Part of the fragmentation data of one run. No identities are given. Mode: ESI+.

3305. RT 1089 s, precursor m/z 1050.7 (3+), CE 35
996.0 = 172, 1004.3 = 133, 1015.8 = 235, 1019.6 = 393, 1023.0 = 479, 1025.2 = 352, 1025.9 = 132, 1029.1 = 999, 1035.0 = 272, 1493.3 = 233

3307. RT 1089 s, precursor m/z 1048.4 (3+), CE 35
957.3 = 222, 994.6 = 209, 997.1 = 197, 1012.5 = 195, 1016.9 = 163, 1018.1 = 243, 1021.6 = 544, 1027.5 = 999, 1033.5 = 445, 1488.4 = 135

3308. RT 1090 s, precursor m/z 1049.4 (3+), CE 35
969.4 = 214, 993.4 = 213, 995.1 = 263, 1008.7 = 174, 1018.2 = 444, 1022.0 = 393, 1024.2 = 524, 1027.9 = 999, 1034.0 = 279, 1454.1 = 176

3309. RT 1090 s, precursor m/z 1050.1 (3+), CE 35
995.2 = 340, 1015.2 = 412, 1018.6 = 644, 1022.2 = 524, 1024.4 = 503, 1025.3 = 297, 1028.0 = 999, 1028.8 = 459, 1034.3 = 486, 1437.2 = 300

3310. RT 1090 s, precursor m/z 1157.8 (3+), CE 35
654.9 = 610, 917.9 = 999, 993.4 = 314, 1287.5 = 795

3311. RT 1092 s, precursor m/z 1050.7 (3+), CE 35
996.0 = 367, 1015.9 = 219, 1017.0 = 223, 1019.2 = 292, 1023.0 = 252, 1025.4 = 285, 1029.0 = 999, 1034.6 = 240, 1035.3 = 223, 1438.3 = 239

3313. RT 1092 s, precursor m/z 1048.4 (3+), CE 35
989.9 = 191, 994.6 = 312, 1012.1 = 231, 1014.5 = 288, 1017.6 = 214, 1021.4 = 308, 1023.5 = 276, 1027.6 = 999, 1033.6 = 413, 1436.2 = 285

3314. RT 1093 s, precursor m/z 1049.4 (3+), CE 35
994.8 = 413, 1002.7 = 256, 1015.0 = 289, 1016.2 = 165, 1018.4 = 621, 1021.8 = 455, 1024.2 = 569, 1027.9 = 999, 1034.0 = 357, 1491.4 = 161

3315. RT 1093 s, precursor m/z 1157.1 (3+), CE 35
795.2 = 142, 1020.2 = 135, 1140.8 = 634, 1814.0 = 999

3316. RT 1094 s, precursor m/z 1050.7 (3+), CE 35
996.1 = 231, 1003.8 = 155, 1015.8 = 203, 1016.7 = 250, 1019.3 = 408, 1023.0 = 533, 1025.4 = 324, 1029.0 = 999, 1034.9 = 190, 1035.6 = 230

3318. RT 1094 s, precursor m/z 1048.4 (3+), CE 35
994.2 = 117, 1000.9 = 131, 1014.8 = 110, 1018.0 = 360, 1021.9 = 204, 1023.6 = 304, 1024.2 = 364, 1027.8 = 999, 1031.3 = 119, 1378.3 = 126

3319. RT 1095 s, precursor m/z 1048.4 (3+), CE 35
957.1 = 194, 994.2 = 239, 1014.0 = 230, 1017.7 = 403, 1021.3 = 462, 1023.5 = 306, 1027.4 = 999, 1029.6 = 221, 1033.4 = 227, 1378.4 = 254

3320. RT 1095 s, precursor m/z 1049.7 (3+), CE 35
995.3 = 306, 1001.2 = 265, 1018.6 = 332, 1022.1 = 673, 1024.3 = 301, 1027.7 = 999, 1028.4 = 727, 1034.4 = 450, 1436.9 = 222, 1491.9 = 212

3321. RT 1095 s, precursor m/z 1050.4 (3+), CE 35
995.4 = 448, 1015.3 = 353, 1018.9 = 585, 1022.4 = 598, 1024.6 = 375, 1025.2 = 471, 1028.3 = 999, 1029.0 = 511, 1034.6 = 473, 1492.7 = 287

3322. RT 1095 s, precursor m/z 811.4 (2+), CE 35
666.2 = 199, 680.2 = 703, 680.9 = 133, 723.0 = 136, 736.7 = 999, 737.5 = 442, 788.5 = 313, 1066.5 = 117, 1164.5 = 118, 1165.5 = 257

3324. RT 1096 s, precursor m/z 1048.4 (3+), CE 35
980.5 = 290, 988.8 = 244, 994.0 = 276, 1014.1 = 222, 1017.7 = 498, 1021.5 = 580, 1023.7 = 529, 1027.4 = 999, 1033.9 = 465, 1378.5 = 219

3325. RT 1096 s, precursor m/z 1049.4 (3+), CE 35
992.3 = 198, 994.8 = 356, 1012.4 = 212, 1016.4 = 188, 1018.3 = 341, 1022.1 = 507, 1024.1 = 403, 1027.8 = 999, 1033.9 = 296, 1378.8 = 160

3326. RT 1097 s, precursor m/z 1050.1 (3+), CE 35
994.9 = 271, 995.5 = 334, 1015.4 = 356, 1018.8 = 433, 1022.3 = 526, 1024.5 = 695, 1027.9 = 557, 1028.5 = 999, 1034.3 = 517, 1437.2 = 268

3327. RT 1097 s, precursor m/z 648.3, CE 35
209.1 = 999, 426.2 = 603, 446.7 = 554, 451.0 = 928, 500.5 = 459, 513.8 = 970, 567.6 = 846, 610.8 = 600, 629.5 = 643, 636.4 = 859

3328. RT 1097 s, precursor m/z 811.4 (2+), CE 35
666.2 = 105, 680.2 = 370, 680.9 = 104, 722.9 = 120, 736.9 = 999, 788.4 = 147, 793.7 = 112, 1164.5 = 73, 1165.5 = 141, 1222.6 = 59

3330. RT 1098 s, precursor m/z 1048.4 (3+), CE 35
994.7 = 296, 1008.8 = 223, 1011.9 = 172, 1014.7 = 272, 1018.3 = 367, 1021.8 = 393, 1024.1 = 548, 1027.4 = 999, 1028.1 = 470, 1033.9 = 285

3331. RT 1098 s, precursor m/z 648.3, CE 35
191.1 = 401, 209.3 = 851, 226.9 = 491, 451.0 = 542, 567.5 = 999, 568.1 = 458, 629.9 = 360, 633.3 = 757, 638.0 = 672, 640.0 = 433

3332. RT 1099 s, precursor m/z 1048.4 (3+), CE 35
994.1 = 175, 1009.2 = 162, 1015.5 = 319, 1017.7 = 374, 1021.3 = 335, 1023.5 = 364, 1027.3 = 999, 1033.7 = 140, 1378.3 = 157, 1491.0 = 159

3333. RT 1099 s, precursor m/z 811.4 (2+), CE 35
666.2 = 125, 680.2 = 426, 681.0 = 124, 722.8 = 102, 736.9 = 999, 788.3 = 137, 1066.5 = 65, 1164.5 = 78, 1165.5 = 161, 1222.6 = 70

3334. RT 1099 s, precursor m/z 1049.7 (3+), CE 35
994.8 = 591, 1009.0 = 300, 1015.0 = 607, 1018.1 = 369, 1018.8 = 710, 1022.2 = 788, 1024.5 = 873, 1027.8 = 999, 1028.6 = 631, 1034.3 = 439

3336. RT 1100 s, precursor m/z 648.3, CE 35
191.3 = 841, 209.2 = 490, 406.0 = 999, 567.1 = 434, 567.9 = 989, 591.1 = 720, 619.5 = 524, 628.9 = 753, 630.5 = 526, 637.2 = 454

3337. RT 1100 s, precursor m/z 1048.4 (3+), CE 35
994.3 = 180, 1012.2 = 183, 1015.6 = 191, 1018.1 = 522, 1021.9 = 437, 1023.8 = 258, 1027.6 = 999, 1033.5 = 200, 1034.2 = 189, 1436.1 = 193

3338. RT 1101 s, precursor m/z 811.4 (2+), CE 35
666.3 = 174, 679.8 = 141, 680.6 = 623, 722.8 = 146, 736.8 = 999, 737.5 = 364, 788.4 = 250, 793.8 = 129, 1164.6 = 114, 1165.5 = 216

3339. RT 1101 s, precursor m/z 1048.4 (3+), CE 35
973.0 = 166, 994.2 = 196, 1012.0 = 210, 1014.4 = 251, 1017.7 = 405, 1021.3 = 446, 1023.6 = 555, 1027.2 = 999, 1030.7 = 159, 1033.3 = 396

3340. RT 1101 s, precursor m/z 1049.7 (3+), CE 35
994.8 = 403, 1016.5 = 287, 1018.4 = 556, 1021.9 = 412, 1024.5 = 555, 1028.0 = 999, 1034.1 = 472, 1436.7 = 272, 1461.0 = 245, 1492.4 = 276

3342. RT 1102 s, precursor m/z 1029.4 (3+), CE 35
969.5 = 401, 996.2 = 234, 998.8 = 297, 1002.2 = 445, 1002.8 = 639, 1008.6 = 999, 1014.5 = 441, 1221.6 = 233, 1460.3 = 273, 1462.3 = 266

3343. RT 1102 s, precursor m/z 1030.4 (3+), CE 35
972.9 = 114, 975.8 = 208, 982.1 = 129, 997.1 = 178, 999.7 = 154, 1003.1 = 340, 1008.9 = 999, 1014.7 = 168, 1408.2 = 143, 1463.4 = 160

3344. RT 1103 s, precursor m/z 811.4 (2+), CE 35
666.2 = 92, 680.2 = 438, 681.0 = 104, 722.7 = 110, 728.1 = 58, 736.9 = 999, 788.5 = 187, 1066.4 = 80, 1164.5 = 73, 1165.5 = 134

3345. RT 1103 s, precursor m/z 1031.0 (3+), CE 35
976.3 = 533, 997.4 = 262, 999.7 = 209, 1003.6 = 441, 1009.2 = 999, 1009.9 = 360, 1012.6 = 220, 1015.6 = 422, 1408.6 = 225, 1464.2 = 201

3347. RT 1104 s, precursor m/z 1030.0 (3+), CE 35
950.8 = 150, 969.5 = 120, 975.6 = 198, 999.3 = 287, 1000.3 = 130, 1002.7 = 609, 1008.6 = 999, 1014.7 = 295, 1350.6 = 136, 1462.7 = 201

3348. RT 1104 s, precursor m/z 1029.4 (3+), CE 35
952.0 = 133, 972.7 = 177, 975.1 = 357, 996.6 = 185, 1002.4 = 393, 1008.3 = 999, 1010.9 = 163, 1014.7 = 206, 1349.6 = 163, 1462.5 = 238

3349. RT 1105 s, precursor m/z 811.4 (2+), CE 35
666.4 = 135, 680.2 = 389, 681.0 = 164, 723.0 = 146, 736.9 = 999, 788.5 = 203, 793.5 = 87, 1066.4 = 57, 1164.4 = 80, 1165.5 = 143

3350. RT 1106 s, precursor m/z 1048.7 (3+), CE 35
994.4 = 248, 1008.7 = 267, 1012.2 = 237, 1014.3 = 193, 1015.3 = 295, 1021.8 = 380, 1023.9 = 398, 1027.6 = 999, 1033.5 = 204, 1379.3 = 225

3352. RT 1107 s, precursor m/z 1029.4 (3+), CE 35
952.0 = 147, 969.0 = 123, 972.8 = 138, 975.4 = 168, 996.7 = 360, 1002.3 = 327, 1008.4 = 999, 1014.6 = 241, 1430.8 = 124, 1462.3 = 280

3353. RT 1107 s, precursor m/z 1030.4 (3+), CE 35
969.6 = 171, 975.8 = 388, 997.1 = 205, 999.5 = 240, 1003.0 = 545, 1009.0 = 999, 1012.5 = 152, 1015.0 = 467, 1350.2 = 168, 1463.2 = 254

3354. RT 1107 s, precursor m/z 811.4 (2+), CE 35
666.6 = 148, 680.2 = 492, 680.8 = 165, 723.0 = 156, 736.8 = 999, 737.5 = 310, 788.5 = 185, 793.5 = 95, 1164.7 = 82, 1165.6 = 149

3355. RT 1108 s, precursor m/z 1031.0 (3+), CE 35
952.7 = 155, 976.4 = 415, 997.4 = 161, 999.9 = 200, 1003.2 = 340, 1008.5 = 113, 1009.3 = 999, 1012.8 = 116, 1015.4 = 210, 1463.6 = 182

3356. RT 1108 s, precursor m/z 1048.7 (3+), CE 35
994.5 = 190, 1012.3 = 170, 1016.0 = 176, 1017.7 = 310, 1018.6 = 185, 1021.4 = 223, 1023.8 = 321, 1027.5 = 999, 1033.7 = 299, 1378.9 = 180

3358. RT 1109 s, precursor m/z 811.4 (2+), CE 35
666.5 = 134, 680.3 = 671, 723.1 = 126, 736.8 = 999, 737.5 = 300, 788.5 = 255, 793.7 = 106, 1066.5 = 68, 1164.5 = 94, 1165.6 = 162

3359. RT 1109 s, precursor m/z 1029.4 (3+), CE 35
952.0 = 104, 975.3 = 381, 996.4 = 157, 1002.5 = 320, 1008.3 = 999, 1011.9 = 123, 1014.4 = 214, 1407.4 = 98, 1427.4 = 99, 1462.1 = 122

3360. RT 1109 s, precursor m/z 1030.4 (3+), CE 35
939.3 = 205, 970.1 = 209, 975.8 = 415, 999.3 = 263, 1002.7 = 449, 1008.5 = 507, 1009.1 = 999, 1015.0 = 347, 1407.7 = 195, 1463.4 = 245

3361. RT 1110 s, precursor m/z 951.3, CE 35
311.1 = 193, 527.2 = 173, 789.3 = 365, 835.6 = 274, 884.1 = 281, 892.4 = 262, 906.5 = 192, 932.9 = 999

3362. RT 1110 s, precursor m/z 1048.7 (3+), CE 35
970.5 = 180, 994.4 = 348, 1002.5 = 254, 1017.5 = 225, 1018.2 = 286, 1021.6 = 228, 1023.7 = 248, 1027.5 = 999, 1031.1 = 207, 1436.1 = 303

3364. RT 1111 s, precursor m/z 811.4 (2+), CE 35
666.2 = 120, 679.9 = 169, 680.5 = 466, 722.8 = 152, 736.8 = 999, 737.5 = 337, 788.5 = 258, 1164.5 = 92, 1165.5 = 179, 1222.6 = 89

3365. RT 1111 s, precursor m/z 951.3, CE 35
626.1 = 190, 777.1 = 98, 836.0 = 128, 857.2 = 715, 887.0 = 999, 926.4 = 61, 933.5 = 151, 934.6 = 179

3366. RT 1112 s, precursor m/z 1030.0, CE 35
951.9 = 236, 973.0 = 280, 975.8 = 308, 995.6 = 231, 996.8 = 267, 999.5 = 165, 1002.7 = 373, 1008.6 = 999, 1009.3 = 209, 1011.8 = 280

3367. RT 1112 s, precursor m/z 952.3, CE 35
311.1 = 130, 767.3 = 786, 892.4 = 999, 935.0 = 919

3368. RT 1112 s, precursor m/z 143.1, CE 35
97.3 = 35, 102.1 = 60, 115.2 = 32, 122.1 = 65, 122.8 = 32, 125.1 = 999

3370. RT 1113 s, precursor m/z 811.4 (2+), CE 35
666.2 = 135, 680.2 = 522, 680.9 = 167, 722.7 = 121, 736.8 = 999, 737.4 = 253, 788.3 = 145, 793.7 = 89, 1164.4 = 83, 1165.5 = 155

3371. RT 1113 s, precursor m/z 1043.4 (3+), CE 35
967.4 = 337, 982.8 = 390, 989.1 = 500, 1008.8 = 267, 1012.6 = 700, 1018.2 = 999, 1028.4 = 785, 1427.7 = 685, 1452.2 = 344, 1483.0 = 361

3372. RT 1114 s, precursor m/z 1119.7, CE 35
579.3 = 126, 778.3 = 411, 787.2 = 999, 788.2 = 250, 925.3 = 136, 958.0 = 142, 971.4 = 171, 1036.3 = 357, 1065.0 = 182, 1076.2 = 154

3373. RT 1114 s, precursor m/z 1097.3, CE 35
608.5 = 117, 838.5 = 205, 931.5 = 142, 948.4 = 652, 965.3 = 64, 1043.0 = 999, 1048.5 = 532, 1053.6 = 262, 1063.4 = 845

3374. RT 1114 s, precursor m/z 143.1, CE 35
97.2 = 47, 102.1 = 53, 115.2 = 24, 122.6 = 57, 125.1 = 999, 131.4 = 22

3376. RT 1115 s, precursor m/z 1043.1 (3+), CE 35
970.9 = 214, 989.2 = 545, 1003.6 = 245, 1009.4 = 469, 1012.8 = 512, 1014.5 = 236, 1018.6 = 999, 1022.7 = 323, 1028.5 = 594, 1428.3 = 350

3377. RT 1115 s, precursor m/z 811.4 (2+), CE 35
666.2 = 182, 680.2 = 550, 680.9 = 196, 723.0 = 158, 736.7 = 999, 737.4 = 340, 788.3 = 162, 793.5 = 127, 1164.5 = 124, 1165.5 = 205

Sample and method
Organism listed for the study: Spinacia oleracea
Instrument: LTQ-FT (Thermo Fisher Scientific)
Run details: organism: Spinacia oleracea; tissue: leaf; cultivar: Kanaji
Study: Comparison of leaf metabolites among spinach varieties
